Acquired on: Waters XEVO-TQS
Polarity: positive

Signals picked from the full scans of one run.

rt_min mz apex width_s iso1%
6.80 337.895 4.7e6 17 -
6.80 267.588 4.2e6 11 -
6.80 431.698 3.6e6 13 -
6.80 425.103 3.3e6 8 -
6.82 471.459 5.1e6 47 -
6.82 193.242 4.9e6 21 -
6.82 96.669 4.8e6 8 -
6.82 338.600 4.4e6 9 -
6.82 242.871 4.3e6 11 -
6.82 82.708 4.2e6 14 -
6.82 55.745 4.0e6 16 -
6.83 113.064 5.7e6 23 -
6.83 470.882 4.9e6 78 -
6.83 108.581 4.8e6 11 -
6.83 242.999 4.4e6 12 -
6.83 108.645 4.2e6 24 -
6.83 539.005 3.9e6 6 -
6.85 112.936 5.5e6 25 -
6.85 631.839 5.2e6 19 -
6.85 338.472 4.8e6 21 -
6.85 337.831 4.8e6 29 -
6.85 703.927 4.8e6 7 -
6.85 169.420 4.4e6 29 -
6.85 283.084 3.0e6 8 -
6.87 56.129 5.0e6 8 -
6.87 113.256 4.6e6 20 -
6.88 471.523 5.6e6 35 -
6.88 338.408 5.5e6 18 -
6.88 153.154 5.0e6 7 -
6.88 112.040 4.4e6 14 -
6.88 539.389 4.4e6 17 -
6.88 136.952 4.4e6 12 -
6.88 179.090 4.1e6 8 -
6.88 111.976 4.0e6 9 -
6.88 56.257 4.0e6 10 -
6.88 299.092 3.9e6 9 -
6.88 123.183 3.7e6 9 -
6.90 219.305 4.8e6 23 -
6.90 219.241 4.6e6 12 -
6.92 338.280 4.9e6 12 -
6.92 263.106 4.7e6 45 -
6.92 112.744 4.6e6 18 -
6.92 179.218 4.3e6 10 -
6.92 137.080 4.3e6 4 -
6.92 125.360 3.5e6 13 -
6.93 112.808 5.8e6 23 -
6.93 594.450 4.8e6 14 -
6.93 68.746 4.6e6 10 -
6.93 82.836 4.6e6 20 -
6.93 69.002 4.4e6 23 -
6.93 539.133 3.8e6 19 -
6.93 99.807 3.8e6 11 -
6.93 539.453 3.7e6 8 -
6.93 55.873 3.6e6 9 -
6.93 514.484 3.4e6 9 -
6.95 69.066 5.0e6 51 -
6.95 535.484 4.8e6 9 -
6.95 338.087 4.6e6 22 -
6.95 69.258 4.6e6 13 -
6.95 60.100 4.4e6 35 -
6.95 337.959 4.2e6 10 -
6.95 154.691 3.4e6 5 -
6.97 594.193 5.7e6 14 -
6.97 534.395 5.3e6 8 -
6.97 69.130 5.0e6 20 -
6.97 535.036 5.0e6 9 -
6.97 534.972 4.8e6 11 -
6.97 448.985 4.7e6 10 -
6.97 112.232 4.7e6 5 -
6.97 557.828 4.5e6 26 -
6.97 137.208 4.5e6 9 -
6.97 258.943 4.3e6 10 -
6.97 557.956 3.7e6 6 -
6.98 593.937 5.6e6 12 -
6.98 431.570 5.2e6 27 -
6.98 259.263 4.4e6 13 -
6.98 539.517 4.4e6 12 -
6.98 259.135 4.0e6 11 -
6.98 551.938 4.0e6 8 -
6.98 259.328 4.0e6 8 -
6.98 594.642 3.5e6 5 -
7.00 533.947 5.3e6 8 -
7.00 259.199 5.0e6 19 -
7.00 534.075 4.8e6 11 -
7.00 533.883 4.5e6 16 -
7.00 137.016 4.2e6 15 -
7.00 263.298 4.0e6 27 -
7.00 557.892 4.0e6 25 -
7.00 534.908 4.0e6 14 -
7.00 345.067 3.8e6 6 -
7.00 263.362 3.8e6 19 -
7.00 572.234 3.7e6 11 -
7.00 59.779 3.5e6 9 -
7.02 557.700 5.6e6 69 -
7.02 69.194 5.4e6 16 -
7.02 534.780 5.1e6 10 -
7.02 535.292 5.1e6 10 -
7.02 534.139 4.6e6 10 -
7.02 345.003 3.9e6 5 -
7.02 276.681 3.7e6 16 -
7.03 534.523 4.7e6 11 -
7.03 243.063 4.6e6 22 -
7.03 558.020 4.3e6 7 -
7.03 258.879 4.2e6 21 -
7.03 60.164 4.1e6 9 -
7.05 535.228 5.7e6 10 -
7.05 534.011 5.6e6 10 -
7.05 139.706 5.4e6 5 -
7.05 431.506 5.3e6 47 -
7.05 140.090 5.3e6 7 -
7.05 259.007 4.7e6 17 -
7.05 535.356 4.6e6 11 -
7.05 258.815 4.6e6 10 -
7.05 592.721 4.4e6 12 -
7.05 534.716 4.2e6 12 -
7.05 59.908 4.0e6 17 -
7.05 514.036 3.4e6 7 -
7.07 430.738 5.4e6 36 -
7.07 534.203 5.0e6 9 -
7.07 137.080 4.9e6 5 -
7.07 135.031 4.9e6 6 -
7.07 140.282 4.8e6 11 -
7.07 140.218 4.7e6 21 -
7.07 218.921 4.7e6 9 -
7.07 91.097 4.6e6 38 -
7.07 140.154 4.5e6 14 -
7.07 534.459 4.4e6 6 -
7.07 572.298 4.1e6 8 -
7.07 470.754 4.1e6 41 -
7.07 534.587 4.0e6 7 -
7.07 179.346 3.9e6 7 -
7.07 108.645 3.9e6 15 -
7.08 534.331 5.3e6 20 -
7.08 193.242 5.2e6 9 -
7.08 534.651 4.4e6 17 -
7.08 139.513 4.0e6 9 -
7.10 629.854 5.3e6 6 -
7.10 514.420 4.3e6 17 -
7.10 561.029 3.9e6 10 -
7.12 136.504 5.3e6 14 -
7.12 179.026 5.1e6 36 -
7.12 182.612 4.3e6 11 -
7.12 95.132 4.2e6 8 -
7.12 136.952 4.1e6 7 -
7.13 90.841 5.2e6 33 -
7.13 55.937 4.9e6 33 -
7.13 139.898 4.2e6 10 -
7.13 90.649 4.2e6 14 -
7.13 512.243 3.8e6 9 -
7.15 425.231 4.9e6 22 -
7.15 112.104 4.8e6 21 -
7.15 118.700 4.2e6 12 -
7.15 539.069 4.1e6 18 -
7.15 113.064 4.1e6 7 -
7.17 83.284 5.5e6 30 -
7.17 219.113 4.0e6 14 -
7.17 95.068 3.8e6 7 -
7.19 100.128 4.9e6 15 -
7.19 424.847 4.2e6 7 -
7.20 91.290 5.2e6 18 -
7.20 425.103 4.7e6 19 -
7.20 113.256 4.1e6 9 -
7.20 402.053 4.0e6 8 -
7.20 424.911 4.0e6 10 -
7.20 60.036 3.9e6 7 -
7.22 118.764 5.2e6 44 -
7.22 100.192 4.3e6 9 -
7.22 572.105 4.2e6 9 -
7.22 514.292 4.1e6 12 -
7.22 82.708 3.9e6 13 -
7.24 177.681 5.4e6 34 -
7.24 178.962 5.0e6 22 -
7.24 166.666 4.9e6 27 -
7.24 68.874 4.4e6 28 -
7.24 135.479 3.6e6 8 -
7.25 119.276 5.2e6 39 -
7.25 425.167 4.2e6 6 -
7.25 339.176 4.1e6 10 -
7.25 593.937 3.9e6 7 -
7.25 285.133 3.9e6 6 -
7.27 178.898 5.1e6 33 -
7.27 572.362 4.4e6 5 -
7.27 95.132 4.2e6 23 -
7.29 218.857 5.7e6 15 -
7.29 219.305 4.5e6 15 -
7.29 148.863 3.8e6 6 -
7.29 279.498 3.8e6 12 -
7.30 118.508 5.5e6 27 -
7.30 219.177 5.5e6 6 -
7.30 118.828 5.1e6 42 -
7.30 96.797 4.6e6 13 -
7.30 55.681 4.4e6 12 -
7.30 99.999 4.0e6 9 -
7.30 95.324 3.5e6 11 -
7.32 134.774 5.8e6 16 -
7.32 91.161 5.5e6 38 -
7.32 219.049 5.1e6 39 -
7.32 119.340 5.1e6 30 -
7.32 83.220 4.7e6 21 -
7.32 118.636 4.6e6 10 -
7.32 178.642 4.4e6 19 -
7.32 90.777 4.2e6 28 -
7.32 157.189 3.9e6 4 -
7.34 178.450 5.0e6 29 -
7.34 226.157 4.5e6 6 -
7.34 152.514 4.3e6 14 -
7.34 193.050 3.9e6 7 -
7.34 83.348 3.6e6 18 -
7.35 91.033 5.7e6 33 -
7.35 90.905 5.6e6 41 -
7.35 91.226 5.2e6 16 -
7.35 283.852 4.4e6 11 -
7.35 59.844 4.4e6 8 -
7.35 175.376 4.3e6 9 -
7.35 218.985 4.1e6 10 -
7.35 100.320 3.7e6 6 -
7.35 572.490 3.6e6 8 -
7.35 572.041 3.4e6 16 -
7.37 69.194 5.4e6 32 -
7.37 69.002 5.1e6 21 -
7.37 167.499 4.7e6 18 -
7.37 68.682 4.3e6 13 -
7.37 82.644 4.3e6 20 -
7.37 95.260 4.0e6 9 -
7.37 572.170 4.0e6 15 -
7.37 134.646 3.8e6 12 -
7.37 136.888 3.6e6 9 -
7.37 242.999 3.5e6 9 -
7.39 94.940 4.8e6 51 -
7.39 139.385 4.3e6 20 -
7.39 94.812 4.3e6 17 -
7.39 233.009 4.3e6 6 -
7.39 81.042 4.2e6 6 -
7.40 68.874 4.5e6 24 -
7.40 471.331 4.3e6 13 -
7.42 55.809 5.2e6 23 -
7.42 284.173 5.2e6 30 -
7.42 68.746 4.8e6 28 -
7.42 140.090 4.3e6 21 -
7.42 705.912 4.2e6 10 -
7.42 177.041 4.2e6 10 -
7.42 263.042 3.9e6 13 -
7.44 68.938 5.1e6 51 -
7.44 68.810 4.8e6 9 -
7.44 178.834 4.4e6 21 -
7.44 136.504 4.1e6 12 -
7.44 108.709 3.6e6 10 -
7.44 58.242 3.4e6 9 -
7.45 56.193 4.5e6 34 -
7.45 152.898 4.3e6 23 -
7.45 152.834 4.0e6 10 -
7.45 118.700 4.0e6 17 -
7.45 259.071 3.6e6 8 -
7.47 705.848 5.1e6 22 -
7.47 69.258 4.8e6 5 -
7.47 97.310 4.6e6 23 -
7.47 96.925 4.5e6 21 -
7.47 284.109 4.5e6 15 -
7.47 240.245 4.5e6 30 -
7.47 157.060 4.1e6 13 -
7.47 80.978 3.9e6 12 -
7.49 218.921 4.9e6 45 -
7.49 55.937 4.7e6 5 -
7.49 178.962 4.6e6 20 -
7.49 178.770 4.2e6 8 -
7.49 100.256 3.9e6 8 -
7.49 132.917 3.9e6 12 -
7.50 55.745 4.1e6 15 -
7.50 156.932 3.3e6 18 -
7.50 94.748 3.3e6 6 -
7.52 179.346 4.6e6 29 -
7.52 284.237 4.6e6 30 -
7.52 69.130 4.0e6 7 -
7.52 204.577 3.9e6 8 -
7.54 125.488 5.4e6 50 -
7.54 55.873 5.1e6 52 -
7.54 148.863 4.8e6 13 -
7.54 138.553 4.7e6 15 -
7.54 283.916 4.7e6 25 -
7.54 156.804 4.2e6 17 -
7.54 180.691 4.0e6 14 -
7.54 112.168 3.6e6 12 -
7.55 268.484 4.5e6 29 -
7.55 149.120 4.0e6 13 -
7.57 174.607 5.7e6 102 -
7.59 180.883 5.8e6 32 -
7.59 181.075 5.6e6 42 -
7.59 180.819 5.6e6 36 -
7.59 153.282 4.7e6 10 -
7.59 118.508 4.4e6 22 -
7.60 108.901 5.0e6 37 -
7.60 148.927 4.6e6 9 -
7.62 180.755 5.6e6 13 -
7.62 446.360 5.3e6 21 -
7.62 152.706 4.0e6 16 -
7.62 285.005 3.4e6 9 -
7.64 446.104 5.2e6 15 -
7.64 446.040 5.2e6 23 -
7.64 446.552 5.1e6 10 -
7.64 181.459 5.0e6 21 -
7.64 446.616 4.8e6 8 -
7.64 218.857 4.7e6 22 -
7.64 446.680 4.4e6 6 -
7.64 149.248 3.9e6 21 -
7.64 284.109 3.9e6 15 -
7.64 528.505 3.7e6 7 -
7.64 632.351 3.5e6 7 -
7.65 181.395 5.5e6 27 -
7.65 174.543 5.1e6 16 -
7.65 445.848 5.0e6 19 -
7.65 240.053 4.9e6 10 -
7.65 96.733 4.4e6 20 -
7.65 134.710 4.1e6 35 -
7.65 91.226 4.1e6 6 -
7.65 572.746 3.9e6 6 -
7.67 153.154 5.0e6 38 -
7.67 153.218 4.6e6 50 -
7.67 152.770 4.4e6 21 -
7.67 578.700 4.3e6 14 -
7.67 178.706 4.2e6 12 -
7.67 384.893 3.8e6 6 -
7.67 316.893 3.4e6 10 -
7.67 139.834 3.1e6 5 -
7.69 471.010 4.1e6 9 -
7.69 214.695 4.0e6 8 -
7.69 90.777 3.5e6 12 -
7.69 112.104 3.4e6 11 -
7.70 259.199 4.5e6 19 -
7.70 240.309 4.3e6 13 -
7.70 317.341 4.1e6 18 -
7.70 240.373 4.0e6 6 -
7.72 306.136 5.1e6 6 -
7.72 96.797 4.6e6 15 -
7.72 277.641 4.5e6 11 -
7.72 80.914 4.3e6 13 -
7.72 153.346 3.7e6 6 -
7.72 133.173 3.5e6 20 -
7.74 578.572 5.1e6 22 -
7.74 577.996 4.7e6 12 -
7.74 503.279 4.7e6 32 -
7.74 578.508 4.4e6 12 -
7.74 578.060 4.0e6 12 -
7.74 284.173 3.8e6 6 -
7.74 99.743 3.7e6 9 -
7.75 578.124 5.6e6 19 -
7.75 577.932 5.1e6 7 -
7.75 240.181 4.9e6 17 -
7.75 512.115 4.2e6 12 -
7.75 139.385 4.1e6 9 -
7.75 306.072 4.0e6 14 -
7.77 97.053 4.7e6 55 -
7.77 305.816 4.3e6 11 -
7.77 586.383 4.0e6 7 -
7.77 305.880 3.9e6 9 -
7.77 503.215 3.5e6 21 -
7.79 219.241 5.6e6 16 -
7.79 215.015 5.6e6 13 -
7.79 153.090 4.5e6 55 -
7.79 81.171 4.1e6 16 -
7.79 385.213 4.1e6 11 -
7.79 283.788 3.8e6 9 -
7.80 284.045 4.2e6 37 -
7.80 528.121 3.3e6 8 -
7.82 578.444 5.7e6 18 -
7.82 132.981 5.2e6 17 -
7.82 219.113 5.1e6 56 -
7.82 528.313 4.1e6 7 -
7.82 215.143 4.1e6 8 -
7.82 148.863 4.0e6 8 -
7.82 571.977 3.7e6 5 -
7.82 586.319 3.7e6 6 -
7.82 703.863 3.6e6 8 -
7.84 180.947 5.7e6 38 -
7.84 384.701 4.1e6 12 -
7.84 152.706 3.9e6 9 -
7.85 178.770 5.3e6 8 -
7.85 284.301 4.6e6 17 -
7.87 276.681 5.0e6 39 -
7.87 632.479 5.0e6 8 -
7.87 306.264 4.1e6 7 -
7.87 512.307 3.5e6 15 -
7.87 385.470 3.0e6 10 -
7.89 152.834 4.7e6 19 -
7.89 706.424 3.8e6 15 -
7.90 572.682 4.7e6 29 -
7.90 134.646 4.2e6 24 -
7.90 167.115 3.9e6 19 -
7.90 174.095 3.5e6 6 -
7.92 179.346 4.9e6 28 -
7.92 632.159 4.4e6 12 -
7.92 474.340 3.9e6 8 -
7.92 91.161 3.3e6 18 -
7.94 178.834 5.2e6 16 -
7.94 96.861 5.1e6 43 -
7.94 68.618 5.1e6 8 -
7.94 240.117 4.1e6 29 -
7.94 81.042 3.8e6 17 -
7.94 71.116 3.3e6 7 -
7.95 153.026 5.1e6 53 -
7.95 149.248 4.1e6 20 -
